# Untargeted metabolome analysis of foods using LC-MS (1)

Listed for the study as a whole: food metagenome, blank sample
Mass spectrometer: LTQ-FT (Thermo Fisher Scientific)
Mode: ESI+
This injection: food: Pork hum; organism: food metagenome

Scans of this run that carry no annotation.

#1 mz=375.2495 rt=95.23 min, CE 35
217.068	20
240.843	35
248.919	50
252.137	40
293.893	103
311.082	146
317.365	999
318.164	229
357.283	187
358.272	78

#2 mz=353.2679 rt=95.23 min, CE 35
111.056	13
128.826	11
295.143	19
313.299	280
318.314	10
331.130	128
335.184	17
336.265	999

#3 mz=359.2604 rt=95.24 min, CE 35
219.138	20
247.211	108
251.232	386
257.029	25
265.333	179
269.187	24
301.145	15
315.284	51
323.085	49
341.274	999

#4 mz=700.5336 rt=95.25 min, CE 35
355.087	999
373.334	322
522.386	713
524.759	586
573.452	329
574.430	316
643.774	322
668.813	454
682.354	815
683.323	364

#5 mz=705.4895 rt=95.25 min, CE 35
353.328	999
354.270	145
375.428	92
409.393	771
410.423	96
547.500	92
605.546	122
606.384	110
687.622	258
688.573	211

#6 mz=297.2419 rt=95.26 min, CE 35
139.079	31
197.135	54
221.216	20
237.196	28
239.158	88
255.206	18
261.264	22
279.150	999

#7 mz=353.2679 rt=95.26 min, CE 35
146.977	19
266.219	28
272.939	16
295.237	36
300.064	14
313.218	250
331.257	130
335.758	93
336.359	999
337.236	35

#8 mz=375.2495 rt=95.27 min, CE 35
154.038	100
184.055	319
223.908	141
227.241	86
272.067	68
276.254	119
312.907	106
317.093	580
342.391	200
357.382	999

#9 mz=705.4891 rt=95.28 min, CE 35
309.153	54
319.336	62
353.267	627
409.335	999
410.419	53
547.440	115
605.513	399
606.673	95
687.563	510
688.609	175

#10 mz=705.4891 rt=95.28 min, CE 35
353.317	999
354.292	215
409.366	939
410.423	312
547.490	106
605.581	223
670.578	85
687.691	325
688.599	216
689.457	94

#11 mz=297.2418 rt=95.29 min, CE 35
138.971	37
152.915	12
197.066	43
210.964	12
221.037	19
239.183	103
243.268	17
255.805	12
261.182	38
279.133	999

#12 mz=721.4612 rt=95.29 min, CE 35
215.986	999
251.184	635
409.147	244
684.419	969

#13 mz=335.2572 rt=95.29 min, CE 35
135.144	34
149.044	43
171.049	80
172.846	32
193.118	63
207.264	45
211.174	31
241.237	114
259.200	58
277.326	999

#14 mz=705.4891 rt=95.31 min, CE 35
353.282	966
409.391	999
410.367	128
547.605	185
605.378	192
606.383	100
607.801	64
686.434	79
687.609	601
688.607	156

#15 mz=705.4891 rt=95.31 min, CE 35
353.368	999
354.244	124
409.311	883
410.394	152
547.708	274
605.714	84
608.654	98
687.750	776
688.622	344
689.289	213

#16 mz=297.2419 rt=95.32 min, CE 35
111.085	15
138.996	15
197.073	76
210.970	15
221.270	20
223.162	20
239.230	142
243.076	12
261.117	22
279.193	999

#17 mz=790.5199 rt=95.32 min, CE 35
531.381	56
599.706	61
613.516	60
631.406	54
654.530	426
672.307	230
730.918	55
754.409	548
772.373	999
773.274	85

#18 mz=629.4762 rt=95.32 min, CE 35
162.896	59
314.351	38
444.538	57
514.853	60
515.712	66
516.715	48
556.804	57
593.591	48
611.541	370
612.540	999

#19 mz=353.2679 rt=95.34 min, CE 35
243.214	15
261.298	46
279.117	13
311.356	15
312.166	21
335.275	999

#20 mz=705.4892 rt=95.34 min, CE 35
351.224	81
353.299	971
408.680	78
409.348	999
547.485	297
605.397	161
606.331	77
686.750	89
687.557	440
688.549	103

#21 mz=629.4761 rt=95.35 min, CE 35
261.140	16
383.449	63
385.390	21
513.404	17
515.402	130
519.607	23
537.431	57
555.459	77
593.401	105
611.498	999

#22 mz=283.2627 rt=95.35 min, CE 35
134.978	28
139.175	26
157.168	32
170.886	32
185.219	41
199.172	102
213.168	81
227.161	58
247.311	298
265.284	999

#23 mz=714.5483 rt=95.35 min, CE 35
490.894	405
529.590	968
547.443	344
593.884	388
611.665	884
629.518	561
647.457	455
661.028	325
665.057	484
696.362	999

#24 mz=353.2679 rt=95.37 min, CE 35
243.212	20
311.243	22
312.277	23
335.338	999
338.150	11

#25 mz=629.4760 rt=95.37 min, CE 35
383.380	43
443.466	23
457.651	16
515.660	81
519.546	37
531.637	20
537.592	56
555.593	78
593.511	66
611.508	999

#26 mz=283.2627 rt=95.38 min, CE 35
143.073	32
163.102	32
171.011	47
184.983	82
199.138	68
213.174	71
224.913	34
227.062	66
247.272	215
265.237	999

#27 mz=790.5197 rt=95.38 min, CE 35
482.587	27
531.430	32
599.637	18
613.417	67
631.528	160
654.445	670
672.438	267
736.563	42
754.491	435
772.407	999

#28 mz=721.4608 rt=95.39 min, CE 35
335.088	276
353.001	344
377.443	150
406.428	134
433.200	128
491.063	114
561.548	191
603.679	116
607.671	121
703.493	999

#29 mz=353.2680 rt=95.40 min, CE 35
143.094	10
243.283	27
261.158	46
278.968	21
311.270	15
312.064	11
335.238	999

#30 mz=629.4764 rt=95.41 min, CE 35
369.309	25
383.431	45
513.611	26
515.578	94
519.395	27
529.359	24
537.612	25
555.521	64
593.623	37
611.454	999

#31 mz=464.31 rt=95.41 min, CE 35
390.307	15
446.340	999

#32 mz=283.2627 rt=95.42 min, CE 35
120.901	26
163.183	29
170.994	44
185.064	49
198.995	101
213.217	68
227.112	47
241.146	38
247.193	297
265.204	999

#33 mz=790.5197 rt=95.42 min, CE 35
531.698	132
631.561	200
649.970	44
654.341	587
672.170	508
697.435	31
705.696	51
736.566	66
754.418	595
772.490	999

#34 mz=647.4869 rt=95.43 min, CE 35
290.978	40
353.245	26
445.530	31
519.195	46
533.591	34
554.963	36
589.488	89
611.641	289
629.471	999
630.896	55

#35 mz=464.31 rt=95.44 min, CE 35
310.387	295
390.279	25
421.342	11
446.319	999

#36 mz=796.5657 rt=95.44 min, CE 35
507.371	55
528.518	123
581.879	82
671.041	99
713.932	48
734.774	45
745.863	105
753.479	94
764.936	47
778.402	999

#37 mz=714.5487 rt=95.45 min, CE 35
259.185	312
489.469	884
511.286	234
521.429	277
529.427	795
547.446	481
611.718	325
629.560	324
647.863	390
696.347	999

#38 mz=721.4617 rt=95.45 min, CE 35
324.335	76
335.230	228
353.084	89
419.242	369
424.149	208
427.438	252
592.614	237
620.639	286
703.460	999

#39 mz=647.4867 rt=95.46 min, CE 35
226.831	47
353.409	86
369.357	49
529.388	55
533.542	88
573.584	51
589.504	73
593.508	82
611.584	252
629.554	999

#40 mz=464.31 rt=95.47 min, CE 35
172.966	12
292.285	56
415.116	12
421.083	12
446.345	999

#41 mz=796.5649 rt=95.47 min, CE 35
428.511	45
529.682	33
582.680	32
671.728	33
672.538	38
695.129	49
717.739	28
727.924	29
732.661	29
778.283	999

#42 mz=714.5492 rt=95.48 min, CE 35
489.559	514
513.355	777
529.571	647
546.921	235
611.694	291
628.542	219
629.500	659
647.628	521
696.206	451
697.640	999

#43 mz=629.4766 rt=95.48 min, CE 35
383.445	93
502.406	50
515.499	106
516.462	81
519.628	52
555.613	56
556.605	54
593.555	62
611.528	875
612.500	999

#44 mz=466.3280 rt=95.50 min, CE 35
155.040	14
173.058	31
335.313	28
423.216	367
447.731	593
448.427	999

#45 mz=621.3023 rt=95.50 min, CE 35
284.054	111
291.352	74
336.282	102
361.376	131
395.272	50
459.348	135
489.066	215
574.619	50
576.629	54
603.395	999

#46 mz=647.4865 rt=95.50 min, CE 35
353.326	31
367.195	98
445.731	43
491.432	41
529.666	35
573.732	50
589.676	43
601.597	32
611.607	131
629.470	999

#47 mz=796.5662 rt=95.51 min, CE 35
253.126	82
335.343	116
515.565	116
536.660	199
629.236	94
778.198	999
778.801	665

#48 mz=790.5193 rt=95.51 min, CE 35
614.558	72
632.405	74
654.360	248
655.471	488
672.304	162
673.264	282
737.612	74
755.424	538
772.557	190
773.404	999

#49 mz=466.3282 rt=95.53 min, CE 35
155.072	16
173.118	26
251.144	19
293.092	27
310.740	14
423.246	276
447.506	155
448.210	999
448.927	24

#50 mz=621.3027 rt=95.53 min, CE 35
255.256	747
287.070	155
361.387	336
425.217	265
441.286	457
461.553	142
567.513	646
585.177	155
602.524	304
603.498	999

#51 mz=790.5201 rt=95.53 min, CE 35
411.937	183
417.352	64
632.687	291
640.609	110
655.037	999
673.244	470
731.478	526
755.204	78
773.471	999

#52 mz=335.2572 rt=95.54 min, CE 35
135.096	34
161.121	29
171.143	22
193.143	27
211.129	39
235.170	21
241.218	95
259.152	67
277.283	999
317.232	29

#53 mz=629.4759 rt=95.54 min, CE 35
253.230	74
447.306	84
498.537	192
513.370	85
520.460	113
556.623	202
594.725	157
601.885	89
611.475	728
612.512	999

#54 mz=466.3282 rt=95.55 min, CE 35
172.936	58
183.157	16
251.298	16
335.304	13
417.454	26
422.727	24
423.335	343
448.328	999

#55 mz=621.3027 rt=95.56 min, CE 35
361.324	847
390.269	263
423.427	311
428.452	289
449.411	352
489.171	244
504.877	249
578.915	349
585.460	618
603.442	999

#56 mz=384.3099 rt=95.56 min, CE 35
280.762	16
309.877	17
335.274	594
337.734	11
342.978	26
352.660	234
353.268	999
360.996	15
366.296	90

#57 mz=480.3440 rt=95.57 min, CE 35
299.203	342
336.728	104
355.208	96
360.208	78
417.999	177
444.343	282
445.489	492
450.035	129
461.945	999
463.443	99

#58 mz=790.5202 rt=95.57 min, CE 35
632.585	92
654.506	142
655.458	450
672.300	267
673.449	207
737.343	69
754.616	170
755.460	556
772.368	182
773.411	999

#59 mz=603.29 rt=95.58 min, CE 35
199.211	89
269.322	742
287.244	830
317.184	106
335.311	108
361.366	999
415.337	98
449.168	86
584.343	166
585.417	809

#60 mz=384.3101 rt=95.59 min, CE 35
311.116	17
335.279	430
338.393	13
353.077	999
353.802	16
367.283	13

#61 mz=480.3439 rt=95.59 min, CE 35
207.040	470
281.084	308
339.201	179
367.204	200
408.425	301
413.472	211
415.052	243
444.436	481
462.217	999
463.134	538

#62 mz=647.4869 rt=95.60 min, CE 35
239.275	53
270.983	176
367.307	51
544.623	91
574.615	49
612.521	111
617.513	58
630.024	206
630.688	999
631.540	49

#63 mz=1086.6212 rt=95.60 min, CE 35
777.010	999
904.715	211
943.856	201
964.323	743
1068.400	305

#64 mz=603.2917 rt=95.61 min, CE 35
259.226	114
269.270	527
287.246	519
317.007	181
335.008	101
361.407	999
414.726	84
441.258	144
585.093	661
585.822	237

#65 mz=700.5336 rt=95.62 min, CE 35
353.140	456
389.410	489
391.691	408
475.162	670
585.077	323
615.644	388
631.474	999
640.985	675
682.415	613
683.654	751

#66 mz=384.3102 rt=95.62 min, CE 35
227.043	13
299.242	15
319.127	24
335.364	653
351.202	11
353.058	999
359.049	11
366.149	66
366.839	11

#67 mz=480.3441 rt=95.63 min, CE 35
184.190	399
222.262	237
299.322	344
339.376	940
421.507	327
434.221	364
444.171	230
462.160	999
462.814	661
463.771	400

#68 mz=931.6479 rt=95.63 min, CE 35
466.312	999
490.187	155
546.625	182
603.755	264
614.542	245
648.066	378
653.193	166
671.124	168
857.739	173
870.831	192

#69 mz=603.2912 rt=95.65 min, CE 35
187.222	76
203.216	80
269.205	374
287.305	638
317.150	164
343.292	59
361.357	999
441.271	63
567.114	98
585.417	770

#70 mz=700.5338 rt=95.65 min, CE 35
301.339	285
391.377	270
497.448	361
569.588	244
577.247	396
631.558	322
663.801	238
665.688	245
682.459	999
683.308	768

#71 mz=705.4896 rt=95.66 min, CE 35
353.332	999
354.308	237
409.324	804
410.422	246
428.435	62
547.475	494
565.567	190
605.515	198
687.656	905
688.647	188

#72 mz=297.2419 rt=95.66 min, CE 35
139.054	42
182.825	12
197.023	70
221.200	38
237.182	29
239.258	68
253.192	15
255.254	18
261.266	30
279.170	999

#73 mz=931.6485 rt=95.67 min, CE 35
466.220	999
466.847	547
514.116	261
571.984	495
695.351	156
833.450	481
888.812	696
912.856	142

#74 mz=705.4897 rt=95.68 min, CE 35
353.319	849
409.315	999
410.462	56
547.572	500
548.579	63
605.032	96
605.658	207
606.604	55
687.667	622
688.753	117

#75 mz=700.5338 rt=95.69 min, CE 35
263.233	370
315.053	271
333.175	392
389.327	581
543.684	304
546.813	278
573.532	489
615.352	291
682.531	999
683.539	557

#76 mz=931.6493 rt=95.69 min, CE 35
448.290	304
466.369	999
638.487	320
712.749	891
754.516	228
759.152	479
818.614	334
870.071	275
894.756	385
913.516	659

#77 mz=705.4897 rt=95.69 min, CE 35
353.377	942
354.255	115
409.376	999
410.325	114
524.252	138
547.487	350
548.419	216
605.553	396
687.563	617
688.633	440

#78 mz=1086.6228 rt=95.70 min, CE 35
330.272	289
403.096	283
640.283	573
651.503	518
655.443	999
756.610	305
767.025	424
786.462	747
941.467	556
1068.373	667

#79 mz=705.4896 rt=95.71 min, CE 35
295.107	95
353.228	540
375.408	78
409.386	771
547.542	449
598.747	66
605.360	267
606.534	66
686.926	138
687.720	999

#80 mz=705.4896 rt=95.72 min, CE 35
335.167	160
353.362	686
354.250	231
409.453	697
410.445	267
525.257	183
581.768	174
605.708	159
687.602	999
688.625	278

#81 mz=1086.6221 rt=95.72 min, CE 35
307.573	901
831.607	999
1012.557	661

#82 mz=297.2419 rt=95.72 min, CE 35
139.031	36
153.032	14
182.994	17
196.979	44
221.238	22
237.280	28
239.075	103
253.085	21
261.244	23
279.176	999

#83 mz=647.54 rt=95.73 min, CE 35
395.372	47
445.836	49
471.219	66
491.449	70
555.597	107
573.467	84
591.657	72
611.500	196
629.499	999
630.656	184

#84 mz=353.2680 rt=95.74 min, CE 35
148.824	29
163.040	48
173.223	43
187.176	27
243.186	240
261.210	999
263.225	94
279.234	100
312.228	39
335.275	651

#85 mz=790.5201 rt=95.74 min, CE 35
531.628	116
613.394	40
631.550	123
649.268	50
654.499	758
672.318	435
736.703	71
744.785	38
754.448	953
772.436	999

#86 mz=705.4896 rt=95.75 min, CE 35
288.209	95
353.377	999
409.353	992
529.733	116
547.359	608
562.706	139
587.491	91
605.683	247
687.548	936
688.760	378

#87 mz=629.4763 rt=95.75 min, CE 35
301.346	15
443.721	17
497.468	17
513.596	18
515.570	77
537.638	31
555.571	67
557.926	17
593.623	55
611.499	999

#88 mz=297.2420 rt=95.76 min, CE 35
139.104	22
197.109	41
203.032	17
211.235	19
237.158	23
239.204	129
243.138	20
250.949	16
257.023	20
279.147	999

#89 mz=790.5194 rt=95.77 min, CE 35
531.489	68
613.130	65
631.447	88
654.570	571
671.813	79
672.439	326
736.403	65
753.959	161
754.571	478
772.363	999

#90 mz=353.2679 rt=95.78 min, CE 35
163.102	53
173.129	46
187.142	27
243.177	289
261.188	999
263.319	79
279.267	134
317.351	54
334.371	43
335.345	496

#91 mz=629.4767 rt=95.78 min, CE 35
439.483	39
457.354	37
503.731	97
515.584	109
537.449	68
555.910	86
562.454	46
570.160	40
594.509	78
611.579	999

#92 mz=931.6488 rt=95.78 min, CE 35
466.361	614
467.829	353
470.232	180
529.112	122
732.394	256
832.186	999
834.272	190
870.890	289
914.212	356
915.055	385

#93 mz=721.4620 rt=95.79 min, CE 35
353.161	999
367.359	237
368.342	586
425.452	488
576.202	325
577.475	584
578.654	721
594.571	288
703.076	466
703.683	797

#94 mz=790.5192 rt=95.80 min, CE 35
613.412	143
631.416	117
632.371	98
654.433	533
655.043	38
672.330	335
736.523	40
754.457	397
771.118	39
772.299	999

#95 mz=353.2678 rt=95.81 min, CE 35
149.143	24
163.168	40
177.132	41
243.177	289
245.106	29
261.213	999
263.194	45
279.305	72
334.667	30
335.313	386

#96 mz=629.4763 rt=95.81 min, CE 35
383.443	56
399.365	35
439.731	29
519.431	28
548.417	20
555.351	43
570.145	29
593.581	109
598.154	23
611.512	999

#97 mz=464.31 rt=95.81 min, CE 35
292.354	61
390.335	19
415.357	14
446.466	999

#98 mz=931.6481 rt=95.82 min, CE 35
349.811	244
418.330	349
443.324	487
466.165	222
467.072	676
871.338	168
883.141	266
896.765	169
914.456	999
915.636	282

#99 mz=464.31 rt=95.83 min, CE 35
214.244	11
310.372	272
390.263	30
446.435	999

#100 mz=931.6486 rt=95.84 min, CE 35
466.439	999
467.506	178
469.667	445
549.530	125
691.728	839
763.803	413
765.115	282
857.630	447
878.581	269
896.390	348
